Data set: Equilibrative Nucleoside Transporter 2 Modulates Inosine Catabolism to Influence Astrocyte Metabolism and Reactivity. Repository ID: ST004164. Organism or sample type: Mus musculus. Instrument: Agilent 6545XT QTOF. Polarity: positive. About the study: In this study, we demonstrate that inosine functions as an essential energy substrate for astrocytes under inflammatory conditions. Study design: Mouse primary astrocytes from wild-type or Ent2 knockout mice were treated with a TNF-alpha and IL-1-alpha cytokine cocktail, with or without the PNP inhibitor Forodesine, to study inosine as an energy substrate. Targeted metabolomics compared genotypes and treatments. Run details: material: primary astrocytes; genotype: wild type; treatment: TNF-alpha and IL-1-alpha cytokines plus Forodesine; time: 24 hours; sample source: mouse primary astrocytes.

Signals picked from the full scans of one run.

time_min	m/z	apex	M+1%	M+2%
13.65	97.065	8.6e2	-	-
13.65	82.066	2.9e2	-	-
13.66	108.080	3.7e2	-	-
13.67	123.117	3.9e2	-	-
13.67	304.899	3.1e2	-	-
13.68	88.112	3.4e2	-	-
13.68	131.163	2.7e2	-	-
13.68	465.333	2.6e2	-	-
13.68	184.180	4.4e2	-	-
13.68	437.301	3.3e2	-	-
13.68	152.107	3.1e2	-	-
13.70	95.060	3.3e2	-	-
13.71	111.055	2.9e2	-	-
13.71	146.926	2.2e2	-	-
13.73	85.065	3.7e2	-	-
13.73	180.101	3.0e2	-	-
13.73	170.119	2.7e2	-	-
13.74	195.122	4.2e2	-	-
13.76	109.064	4.5e2	-	-
13.76	162.899	2.9e2	-	-
13.77	181.124	3.0e2	-	-
13.78	123.055	3.6e2	-	-
13.81	107.086	2.7e2	-	-
13.82	184.180	3.2e2	-	-
13.83	95.060	3.2e2	-	-
13.83	485.429	3.4e2	-	-
13.83	138.128	3.4e2	-	-
13.83	211.134	2.3e2	-	-
13.84	198.196	2.7e2	-	-
13.85	356.855	3.1e2	-	-
13.85	111.044	3.1e2	-	-
13.86	169.133	3.9e2	-	-
13.86	222.112	3.8e2	-	-
13.87	195.123	4.1e2	-	-
13.91	265.002	2.5e2	-	-
13.93	94.065	4.2e2	-	-
13.93	100.081	3.1e2	-	-
13.94	195.122	4.1e2	-	-
13.95	180.102	2.7e2	-	-
13.96	82.914	4.6e2	-	-
